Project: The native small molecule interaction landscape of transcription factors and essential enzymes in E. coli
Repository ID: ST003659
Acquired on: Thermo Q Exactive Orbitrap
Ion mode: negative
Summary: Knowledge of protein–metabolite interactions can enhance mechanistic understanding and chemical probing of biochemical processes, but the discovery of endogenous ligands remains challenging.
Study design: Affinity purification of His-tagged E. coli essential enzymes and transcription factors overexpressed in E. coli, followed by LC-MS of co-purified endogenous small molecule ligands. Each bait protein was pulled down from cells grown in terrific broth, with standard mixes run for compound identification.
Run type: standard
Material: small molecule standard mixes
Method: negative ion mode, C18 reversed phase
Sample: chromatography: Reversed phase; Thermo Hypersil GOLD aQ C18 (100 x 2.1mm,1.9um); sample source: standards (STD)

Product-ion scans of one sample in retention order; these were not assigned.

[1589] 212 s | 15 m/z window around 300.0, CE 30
57.03/0.017
68.99/0.018
118.96/0.174
120.96/0.031
125.02/0.068
132.98/0.019
136.93/0.018
146.96/1.000
147.96/0.016
148.96/0.036
151.00/0.017
164.01/0.019
164.93/0.023
174.95/0.721
175.96/0.026
176.96/0.019
180.96/0.016
183.01/0.023
192.93/0.022
220.93/0.053
221.15/0.019
222.93/0.016
236.91/0.019
238.94/0.022
248.92/0.019
250.92/0.055
264.94/0.025
266.90/0.015
266.93/0.021
278.92/0.078
280.89/0.015
285.04/0.030
286.05/0.017
295.14/0.060
296.14/0.017
299.10/0.035

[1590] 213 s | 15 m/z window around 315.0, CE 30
57.03/0.180
59.01/0.157
118.96/0.222
146.96/0.830
148.02/0.366
174.96/0.284
176.01/0.354
183.01/0.619
192.93/0.307
196.94/0.154
220.93/0.420
222.93/0.182
229.16/0.169
236.91/0.612
238.91/0.222
250.92/0.508
252.92/0.191
254.92/0.238
262.94/0.259
264.90/0.519
264.94/0.258
265.05/0.184
266.90/0.480
278.92/1.000
279.92/0.355
280.92/0.302
290.94/0.183
293.05/0.645
294.90/0.486
306.92/0.555
306.95/0.156
308.91/0.204
310.89/0.160
311.17/0.159
313.11/0.924
314.11/0.196

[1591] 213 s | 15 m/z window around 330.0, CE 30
57.03/0.188
68.99/1.000
91.76/0.139
118.97/0.197
146.96/0.368
166.99/0.389
178.95/0.138
183.01/0.412
192.93/0.210
206.95/0.167
220.93/0.228
222.93/0.153
234.95/0.189
238.91/0.319
240.90/0.150
250.93/0.411
252.92/0.187
262.94/0.338
264.94/0.219
266.90/0.540
278.92/0.917
279.92/0.171
280.92/0.549
290.94/0.227
294.90/0.658
298.87/0.213
306.91/0.739
307.92/0.153
308.91/0.218
312.89/0.147
316.89/0.136
318.93/0.201
322.89/0.543
326.87/0.126
327.13/0.545
327.31/0.201

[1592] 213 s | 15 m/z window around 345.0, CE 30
118.96/0.201
146.96/0.512
174.95/0.156
176.96/0.170
180.97/0.158
183.01/1.000
192.93/0.143
199.01/0.282
220.93/0.362
222.93/0.160
238.91/0.229
248.92/0.141
250.92/0.363
262.94/0.214
266.90/0.379
266.94/0.214
268.90/0.136
278.92/0.815
280.92/0.251
290.94/0.203
294.90/0.626
296.90/0.139
306.91/0.654
307.92/0.156
308.91/0.351
320.93/0.173
322.89/0.486
326.87/0.142
334.91/0.523
336.91/0.136
341.14/0.876
341.18/0.658
342.15/0.150
342.18/0.142
343.21/0.149
345.06/0.173

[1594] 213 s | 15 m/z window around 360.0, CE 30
91.76/0.151
102.99/0.156
118.96/0.365
132.98/0.169
146.96/0.643
148.96/0.145
174.96/0.387
183.01/0.681
196.94/0.124
204.95/0.420
206.95/0.361
220.93/0.227
222.93/0.134
234.94/0.126
236.91/0.211
238.90/0.127
248.92/0.133
250.92/0.304
266.90/0.407
278.92/1.000
279.92/0.146
280.92/0.314
282.88/0.126
282.91/0.143
294.90/0.477
298.87/0.151
306.91/0.856
308.91/0.367
322.89/0.427
324.89/0.129
326.87/0.131
334.91/0.654
336.91/0.170
350.89/0.494
354.87/0.312
355.16/0.321

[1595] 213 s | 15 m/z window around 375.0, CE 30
82.96/0.135
87.01/0.150
102.99/0.219
118.96/0.267
130.98/0.207
132.98/0.136
146.96/0.774
148.96/0.141
174.96/0.403
192.93/0.162
204.95/0.182
216.97/0.180
218.97/0.163
218.99/0.235
220.93/0.311
222.92/0.307
232.95/0.136
238.91/0.102
246.91/0.099
248.92/0.161
266.90/0.750
278.92/0.353
294.90/1.000
296.90/0.132
306.91/0.410
308.91/0.192
310.87/0.116
322.89/0.712
324.89/0.154
334.91/0.303
336.91/0.134
344.88/0.123
350.89/0.713
352.89/0.100
362.91/0.170
366.88/0.246

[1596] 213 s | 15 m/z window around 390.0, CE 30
57.03/0.067
91.76/0.080
102.99/0.270
118.96/0.291
130.98/0.281
132.98/0.207
146.96/1.000
148.96/0.109
160.98/0.140
174.96/0.689
190.07/0.137
192.08/0.122
204.95/0.229
206.95/0.095
220.93/0.249
231.09/0.070
232.95/0.388
234.94/0.120
238.91/0.069
245.11/0.073
248.92/0.265
250.92/0.076
260.94/0.312
266.90/0.172
276.92/0.094
278.92/0.113
294.90/0.433
306.92/0.086
310.87/0.071
322.89/0.301
326.87/0.096
350.89/0.302
352.89/0.074
354.87/0.072
378.88/0.208
382.86/0.201

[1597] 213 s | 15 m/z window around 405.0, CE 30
61.68/0.036
91.76/0.081
101.58/0.041
105.67/0.039
111.95/0.037
118.96/0.246
120.96/0.050
130.98/0.052
131.64/0.043
132.98/0.054
146.96/1.000
146.99/0.038
147.96/0.043
148.96/0.098
160.98/0.092
174.96/0.744
192.93/0.060
220.93/0.257
248.92/0.318
250.92/0.042
252.98/0.046
259.09/0.197
264.91/0.037
266.90/0.049
274.90/0.038
276.92/0.390
294.90/0.055
310.87/0.051
322.89/0.062
344.67/0.041
350.89/0.064
352.90/0.040
356.87/0.040
372.88/0.057
378.88/0.062
382.86/0.046

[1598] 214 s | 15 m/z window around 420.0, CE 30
50.81/0.046
54.17/0.042
57.03/0.061
61.39/0.049
73.96/0.051
74.33/0.049
87.01/0.059
89.91/0.052
91.76/0.076
118.96/0.155
130.98/0.100
132.98/0.065
135.06/0.050
141.90/0.056
146.96/1.000
148.96/0.153
158.98/0.074
160.98/0.112
174.95/0.608
220.93/0.095
256.92/0.058
276.92/0.073
352.88/0.060
353.72/0.064
366.88/0.113
394.84/0.070

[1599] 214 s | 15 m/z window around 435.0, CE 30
57.03/0.043
57.69/0.056
77.42/0.052
101.06/0.051
116.07/0.311
118.96/0.074
141.13/0.051
146.96/0.587
156.14/0.114
174.95/0.665
179.09/1.000
180.06/0.082
180.09/0.166
192.08/0.254
193.07/0.099
193.08/0.054
235.10/0.086
264.90/0.077
276.15/0.114
292.20/0.045
304.16/0.110
304.91/0.120
305.16/0.051
307.15/0.073
310.88/0.049
350.16/0.194
352.89/0.059
354.86/0.047
356.86/0.046
364.91/0.077
382.86/0.077
392.89/0.048
394.85/0.068
410.85/0.077
434.22/0.527
435.22/0.159

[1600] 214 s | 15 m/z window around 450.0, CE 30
56.28/0.014
57.03/0.038
58.40/0.014
60.87/0.014
65.00/0.019
68.68/0.017
69.58/0.018
71.01/0.017
74.02/1.000
75.03/0.021
76.12/0.016
118.97/0.029
146.96/0.073
151.00/0.040
174.95/0.036
223.60/0.017
264.90/0.019
267.03/0.023
282.05/0.072
343.64/0.017
380.88/0.027
386.31/0.039
394.85/0.028
405.07/0.017
422.85/0.030
448.31/0.526
449.08/0.048
449.31/0.152
450.31/0.031

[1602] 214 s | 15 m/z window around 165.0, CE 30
68.99/1.000
70.00/0.010
90.97/0.025
102.99/0.067
104.99/0.078
118.96/0.229
130.98/0.073
131.98/0.013
132.98/0.232
136.93/0.022
146.96/0.104
150.94/0.017
152.97/0.013
154.95/0.017
160.98/0.010
161.02/0.031

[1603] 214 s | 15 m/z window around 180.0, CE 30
90.97/0.021
111.08/0.015
118.96/0.584
122.96/0.017
146.96/1.000
147.96/0.027
148.96/0.011
150.94/0.043
150.95/0.026
154.95/0.082
168.95/0.055
168.96/0.026
174.95/0.061
178.93/0.034

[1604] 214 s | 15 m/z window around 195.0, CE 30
59.01/0.099
61.99/0.252
74.99/0.131
83.05/0.078
90.97/0.086
97.06/0.111
103.05/0.089
104.99/0.137
111.08/0.085
118.96/0.189
123.04/0.099
125.10/0.518
132.98/0.107
135.04/0.075
139.11/0.107
144.96/0.073
147.04/0.397
148.96/0.194
150.94/0.439
154.95/0.161
160.98/0.321
162.98/0.173
164.94/0.247
164.95/0.110
168.95/0.632
168.96/0.509
170.94/0.079
176.96/0.171
178.93/0.437
178.95/0.120
180.97/0.092
182.96/0.186
182.98/0.125
191.03/1.000
191.11/0.126
193.07/0.114

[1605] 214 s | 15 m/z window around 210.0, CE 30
74.99/0.040
102.99/0.055
104.99/0.073
118.96/0.087
132.98/0.043
134.96/0.115
144.01/0.202
148.96/0.060
152.97/0.154
160.57/0.451
160.98/0.039
161.07/0.078
162.95/0.084
162.98/0.062
164.94/0.107
164.95/0.034
167.05/0.044
168.95/0.043
174.58/0.137
176.96/0.146
178.08/0.045
178.95/0.122
180.96/1.000
181.97/0.174
182.96/0.193
188.97/0.094
190.07/0.067
192.08/0.045
192.93/0.094
193.06/0.092
195.04/0.049
196.94/0.071
197.99/0.053
204.03/0.096
206.08/0.046
208.96/0.071

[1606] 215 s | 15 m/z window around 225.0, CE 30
74.99/0.077
87.01/0.023
89.01/0.042
90.97/0.040
94.98/0.037
102.99/0.084
104.99/0.065
118.96/0.130
130.98/0.034
132.98/0.078
146.96/0.054
148.96/0.030
150.94/0.036
160.98/0.028
162.98/0.042
164.94/0.099
166.99/0.031
168.95/0.070
176.96/0.210
178.93/0.367
178.95/0.108
180.93/0.034
180.96/0.056
188.97/0.042
190.97/0.077
192.93/0.176
192.97/0.025
194.93/0.029
194.98/0.055
196.94/1.000
197.94/0.057
198.94/0.057
200.94/0.022
204.95/0.133
206.95/0.049
224.94/0.134

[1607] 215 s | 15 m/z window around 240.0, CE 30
74.99/0.341
89.01/0.201
90.97/0.109
102.99/0.760
104.99/0.271
117.00/0.196
118.96/0.645
130.98/0.625
132.98/0.548
136.93/0.105
146.96/0.572
158.98/0.113
160.98/0.159
164.94/0.250
174.96/0.163
176.96/0.609
178.93/0.185
178.95/0.327
183.04/0.356
188.97/0.181
190.97/0.385
192.93/0.693
194.93/0.207
196.94/0.820
204.95/1.000
206.95/0.476
210.90/0.127
210.96/0.471
216.97/0.421
217.97/0.114
218.91/0.116
218.97/0.721
220.93/0.291
232.95/0.141
238.95/0.119
239.03/0.110

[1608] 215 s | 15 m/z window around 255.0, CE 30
74.99/0.059
89.01/0.054
102.99/0.528
103.99/0.082
104.99/0.145
117.00/0.110
118.96/0.610
119.00/0.051
120.96/0.045
130.98/0.461
131.98/0.061
132.98/0.421
146.96/1.000
148.96/0.053
160.98/0.150
164.94/0.102
174.96/0.373
176.96/0.112
178.95/0.094
192.93/0.311
194.93/0.051
204.95/0.255
205.95/0.054
206.95/0.242
210.90/0.083
215.03/0.073
220.93/0.620
220.96/0.046
222.92/0.050
229.05/0.104
232.95/0.445
233.95/0.073
234.94/0.104
246.91/0.048
248.92/0.187
255.23/0.114

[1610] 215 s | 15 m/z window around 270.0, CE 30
90.97/0.021
102.99/0.053
104.99/0.049
107.05/0.028
117.00/0.023
118.96/0.388
119.00/0.023
120.96/0.032
121.03/0.196
127.11/0.247
130.98/0.105
132.98/0.245
134.04/0.451
135.04/0.025
136.93/0.017
146.96/1.000
147.00/0.019
147.01/0.060
147.96/0.018
158.98/0.027
160.98/0.106
164.94/0.028
174.95/0.468
176.96/0.017
178.95/0.019
192.93/0.133
205.16/0.020
206.95/0.052
210.94/0.020
220.93/0.278
222.93/0.018
224.92/0.016
233.15/0.022
234.94/0.054
236.94/0.018
248.92/0.290

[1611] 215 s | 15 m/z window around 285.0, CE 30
68.99/0.026
102.99/0.059
118.96/0.220
120.96/0.034
128.11/0.021
130.98/0.224
131.98/0.029
132.98/0.224
134.04/0.019
135.04/0.024
146.96/1.000
147.96/0.032
148.96/0.022
150.95/0.021
158.98/0.090
160.98/0.116
174.95/0.535
175.96/0.024
183.04/0.131
192.93/0.041
208.91/0.022
211.04/0.035
220.93/0.101
222.93/0.020
229.05/0.022
236.91/0.037
239.03/0.081
243.03/0.037
248.92/0.065
250.92/0.025
252.98/0.030
257.04/0.094
262.94/0.028
276.92/0.070
280.90/0.030
283.26/0.040

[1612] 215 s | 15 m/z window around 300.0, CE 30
57.03/0.019
68.99/0.016
87.01/0.015
118.96/0.160
120.96/0.024
125.02/0.068
132.98/0.013
136.93/0.017
146.96/1.000
147.96/0.018
148.96/0.042
159.10/0.013
164.93/0.016
174.95/0.767
175.96/0.022
176.96/0.013
183.01/0.017
192.93/0.023
204.95/0.014
208.91/0.014
220.93/0.054
221.15/0.022
222.93/0.020
236.11/0.014
236.90/0.019
238.94/0.017
248.92/0.015
250.92/0.045
262.94/0.017
264.94/0.018
266.94/0.017
278.92/0.067
285.04/0.029
295.14/0.046
296.95/0.023
299.10/0.027

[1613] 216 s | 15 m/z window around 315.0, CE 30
107.01/0.142
118.96/0.173
146.96/0.422
150.95/0.155
151.00/0.404
160.98/0.121
174.96/0.170
176.96/0.121
183.01/0.348
198.03/0.127
214.03/0.143
220.93/0.253
236.91/0.388
236.94/0.119
238.91/0.120
248.92/0.173
250.92/0.283
252.92/0.241
254.92/0.167
262.94/0.135
264.90/0.253
264.94/0.189
266.90/0.276
271.02/0.438
278.92/0.652
279.92/0.193
280.92/0.162
294.90/0.243
299.02/0.157
300.03/0.753
301.03/0.134
306.91/0.373
313.04/1.000
313.11/0.521
314.04/0.341
315.05/0.442

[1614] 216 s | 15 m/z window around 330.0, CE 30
57.03/0.179
68.99/0.779
87.01/0.140
118.96/0.204
146.96/0.401
166.99/0.255
176.96/0.153
183.01/0.338
192.93/0.163
195.00/0.132
204.95/0.157
206.95/0.169
220.93/0.168
236.91/0.128
238.91/0.182
250.92/0.452
252.92/0.300
262.94/0.324
264.90/0.122
264.94/0.176
266.90/0.555
268.90/0.130
278.92/1.000
279.92/0.177
280.92/0.426
290.94/0.124
292.93/0.214
294.90/0.665
296.89/0.124
298.87/0.171
306.91/0.654
308.91/0.401
312.92/0.140
322.89/0.697
326.87/0.158
327.13/0.291

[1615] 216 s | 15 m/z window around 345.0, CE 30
118.97/0.310
132.98/0.164
146.96/0.515
176.96/0.170
177.01/0.193
180.97/0.219
183.01/0.956
192.93/0.231
196.94/0.208
206.95/0.191
220.93/0.370
222.93/0.173
238.91/0.222
248.92/0.196
250.92/0.422
252.92/0.206
262.94/0.205
266.90/0.596
266.93/0.184
278.92/0.997
280.92/0.325
294.90/0.571
298.87/0.172
306.91/0.778
308.91/0.249
318.93/0.160
322.89/0.612
326.87/0.231
334.91/0.663
336.91/0.225
341.14/1.000
341.18/0.269
342.15/0.314
344.04/0.175
344.88/0.160
345.06/0.265

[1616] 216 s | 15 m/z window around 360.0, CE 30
118.97/0.298
130.98/0.158
132.98/0.180
146.96/0.616
174.96/0.324
176.96/0.203
183.01/0.702
192.93/0.148
204.95/0.478
206.95/0.208
220.93/0.183
234.94/0.225
236.91/0.184
238.91/0.190
248.92/0.141
250.92/0.288
264.90/0.159
266.90/0.429
268.90/0.145
278.92/1.000
280.92/0.173
294.90/0.449
296.90/0.182
298.88/0.130
306.91/0.901
307.92/0.250
310.88/0.128
322.89/0.572
326.87/0.275
334.91/0.795
335.91/0.159
336.91/0.174
350.88/0.466
354.87/0.124
355.16/0.477
355.19/0.437

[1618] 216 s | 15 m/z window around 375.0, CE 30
82.96/0.149
102.99/0.213
118.96/0.390
119.00/0.111
130.98/0.332
146.96/1.000
148.96/0.211
174.96/0.541
192.93/0.223
204.95/0.231
216.97/0.175
218.91/0.216
218.97/0.216
218.99/0.228
220.93/0.436
222.93/0.302
232.95/0.205
238.91/0.245
246.91/0.116
248.92/0.188
250.92/0.179
266.90/0.729
278.92/0.468
294.90/0.864
306.92/0.423
308.91/0.148
322.89/0.749
324.89/0.189
334.91/0.465
336.90/0.109
350.89/0.870
352.89/0.120
354.88/0.108
356.90/0.162
362.91/0.235
366.88/0.208

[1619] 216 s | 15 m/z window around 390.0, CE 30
57.03/0.085
102.99/0.244
118.96/0.287
120.96/0.096
130.98/0.386
132.98/0.273
146.96/1.000
160.98/0.079
174.96/0.732
190.07/0.147
192.08/0.079
204.95/0.224
206.95/0.098
220.93/0.339
231.09/0.100
232.95/0.486
233.95/0.122
234.94/0.139
246.91/0.082
248.92/0.200
250.92/0.140
260.92/0.087
260.94/0.356
266.90/0.227
276.14/0.081
276.92/0.089
278.92/0.101
282.88/0.095
294.90/0.434
296.90/0.086
306.92/0.082
310.87/0.096
322.89/0.307
350.89/0.337
378.88/0.254
382.86/0.236

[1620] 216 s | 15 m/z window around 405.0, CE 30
62.75/0.027
87.01/0.036
97.06/0.035
118.96/0.241
120.96/0.055
130.98/0.063
132.98/0.123
135.09/0.032
142.94/0.029
146.96/1.000
148.96/0.074
157.78/0.038
158.04/0.032
158.98/0.058
160.98/0.085
164.93/0.031
173.77/0.028
174.95/0.560
192.93/0.103
206.95/0.036
220.93/0.206
234.94/0.061
246.91/0.049
248.92/0.241
250.92/0.059
259.09/0.152
262.94/0.036
266.90/0.065
276.92/0.314
278.92/0.045
294.90/0.092
302.88/0.029
322.89/0.041
350.89/0.053
378.88/0.050
382.86/0.050

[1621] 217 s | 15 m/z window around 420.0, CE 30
51.97/0.042
58.26/0.052
63.64/0.045
63.67/0.044
66.06/0.050
67.50/0.045
76.37/0.052
76.69/0.052
87.01/0.079
89.79/0.050
91.76/0.122
93.59/0.058
94.49/0.052
118.97/0.130
120.96/0.064
130.98/0.119
132.98/0.130
146.96/1.000
148.96/0.079
158.98/0.069
160.98/0.113
174.96/0.838
187.47/0.051
220.93/0.089
266.94/0.056
273.59/0.057
276.92/0.122
282.93/0.058
300.82/0.061
352.89/0.082
366.88/0.114
380.88/0.068
394.88/0.081
414.84/0.070

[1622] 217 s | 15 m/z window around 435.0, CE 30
53.38/0.036
91.76/0.071
100.08/0.079
101.06/0.061
116.07/0.256
118.96/0.106
128.46/0.037
128.57/0.037
141.13/0.090
146.96/0.538
156.14/0.133
174.96/0.431
179.09/1.000
180.09/0.144
188.18/0.040
192.08/0.148
193.07/0.056
200.01/0.038
207.09/0.052
235.10/0.064
236.91/0.052
276.15/0.074
294.90/0.037
304.16/0.118
304.91/0.076
350.16/0.147
352.89/0.044
354.86/0.055
378.86/0.039
382.86/0.104
384.85/0.044
394.85/0.060
408.27/0.038
410.85/0.068
434.22/0.464
435.22/0.129

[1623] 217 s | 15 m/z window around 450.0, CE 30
54.26/0.015
57.03/0.018
69.00/0.013
74.02/1.000
75.03/0.026
84.04/0.020
87.01/0.028
107.43/0.015
118.96/0.038
126.20/0.018
126.31/0.016
146.96/0.088
151.00/0.020
174.96/0.025
278.92/0.016
316.97/0.017
324.89/0.026
354.88/0.020
376.83/0.018
386.30/0.034
394.84/0.018
448.31/0.493
449.31/0.161
450.32/0.026

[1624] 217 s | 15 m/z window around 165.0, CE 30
68.99/1.000
70.00/0.013
90.97/0.030
102.99/0.080
103.99/0.014
104.99/0.108
118.96/0.303
130.98/0.084
131.98/0.016
132.98/0.288
136.93/0.024
136.97/0.011
138.93/0.011
146.96/0.119
150.94/0.025
152.97/0.021
154.95/0.016
160.98/0.014
161.02/0.027

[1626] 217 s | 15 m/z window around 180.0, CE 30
90.97/0.024
111.08/0.019
118.96/0.558
122.96/0.015
146.96/1.000
147.96/0.029
148.96/0.015
150.94/0.036
150.95/0.028
154.95/0.073
168.95/0.056
168.96/0.021
174.96/0.059
178.93/0.026

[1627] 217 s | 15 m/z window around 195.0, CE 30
57.03/0.119
59.01/0.160
61.99/0.411
74.99/0.150
90.97/0.173
97.06/0.113
103.05/0.097
104.99/0.185
118.96/0.248
119.05/0.108
123.04/0.102
125.10/1.000
132.98/0.086
135.04/0.134
139.11/0.121
147.04/0.317
148.96/0.184
150.94/0.604
150.96/0.092
154.95/0.185
160.98/0.396
162.98/0.190
164.94/0.333
168.95/0.868
168.96/0.684
172.96/0.086
176.96/0.212
178.93/0.492
178.95/0.189
180.97/0.153
182.96/0.186
182.98/0.143
183.01/0.097
191.03/0.941
192.04/0.113
195.04/0.091

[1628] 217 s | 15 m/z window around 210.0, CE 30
74.99/0.049
89.01/0.046
102.99/0.047
104.99/0.047
118.96/0.111
134.96/0.098
144.01/0.179
148.96/0.056
152.97/0.157
160.57/0.619
161.08/0.106
162.95/0.123
164.06/0.054
164.94/0.113
167.05/0.087
174.58/0.178
175.08/0.064
176.96/0.097
178.08/0.079
178.95/0.115
180.06/0.062
180.96/1.000
181.97/0.217
182.96/0.223
188.97/0.078
190.07/0.103
192.08/0.065
192.93/0.061
193.06/0.155
195.04/0.048
196.94/0.119
197.99/0.086
204.03/0.113
206.08/0.060
207.01/0.050
208.96/0.062

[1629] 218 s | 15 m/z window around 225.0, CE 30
74.99/0.075
89.01/0.039
94.98/0.049
102.99/0.102
104.99/0.068
118.96/0.118
130.98/0.033
132.98/0.054
146.96/0.060
147.04/0.033
150.94/0.046
162.03/0.168
162.98/0.037
164.94/0.073
167.14/0.036
168.95/0.052
176.96/0.179
178.93/0.315
178.95/0.099
180.96/0.055
188.97/0.051
190.03/0.564
190.97/0.061
191.03/0.231
192.93/0.134
194.98/0.063
196.94/1.000
197.94/0.053
198.94/0.057
204.95/0.139
206.95/0.045
211.13/0.042
219.07/0.539
220.07/0.075
221.05/0.046
224.94/0.105

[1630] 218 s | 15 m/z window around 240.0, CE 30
74.99/0.291
89.01/0.305
102.99/0.946
104.99/0.283
117.00/0.239
118.96/0.728
119.00/0.104
120.96/0.105
130.98/0.613
132.98/0.547
146.96/0.657
158.98/0.117
160.98/0.129
164.94/0.198
168.95/0.137
174.96/0.191
176.96/0.634
178.93/0.213
178.95/0.310
183.04/0.154
188.97/0.177
190.97/0.400
192.93/0.708
194.93/0.149
196.94/0.782
204.95/1.000
206.95/0.416
210.90/0.129
210.96/0.469
216.97/0.446
217.97/0.131
218.91/0.112
218.97/0.576
220.93/0.310
232.95/0.232
238.95/0.114

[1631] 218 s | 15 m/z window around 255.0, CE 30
74.99/0.048
89.01/0.048
90.97/0.047
102.99/0.469
103.99/0.045
104.99/0.131
117.00/0.123
118.96/0.574
120.96/0.039
130.98/0.449
131.98/0.065
132.98/0.426
146.96/1.000
158.98/0.044
160.98/0.161
164.94/0.107
174.95/0.361
176.96/0.100
178.95/0.086
192.93/0.310
194.93/0.036
201.05/0.060
204.95/0.187
205.95/0.040
206.95/0.197
210.90/0.092
215.03/0.105
220.93/0.504
222.92/0.041
229.05/0.167
232.95/0.367
232.98/0.036
233.95/0.064
234.94/0.099
248.92/0.169
255.23/0.067

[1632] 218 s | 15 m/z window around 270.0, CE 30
61.99/0.017
90.97/0.023
102.99/0.054
104.98/0.043
107.05/0.033
117.00/0.037
118.96/0.369
119.00/0.017
120.95/0.015
121.03/0.153
127.11/0.203
130.98/0.102
131.98/0.016
132.98/0.283
134.04/0.407
146.96/1.000
147.01/0.062
158.98/0.039
160.98/0.151
164.94/0.038
174.96/0.443
178.95/0.024
192.93/0.138
206.95/0.066
218.91/0.032
220.93/0.267
220.97/0.014
222.93/0.029
233.15/0.041
234.94/0.048
238.06/0.015
239.07/0.016
246.91/0.034
248.92/0.261
267.07/0.181
268.07/0.035

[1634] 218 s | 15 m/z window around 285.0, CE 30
102.99/0.059
104.98/0.023
118.96/0.223
120.96/0.035
130.98/0.237
131.98/0.026
132.98/0.248
134.04/0.028
136.93/0.017
146.96/1.000
147.96/0.037
158.98/0.104
160.98/0.128
174.96/0.562
175.96/0.021
183.04/0.081
192.93/0.033
206.95/0.021
208.91/0.022
211.04/0.023
220.93/0.103
222.93/0.018
229.05/0.019
234.95/0.020
236.91/0.032
239.03/0.044
248.92/0.093
250.92/0.031
252.92/0.017
257.05/0.070
262.94/0.017
276.92/0.076
278.15/0.017
280.90/0.021
282.93/0.017
283.26/0.024
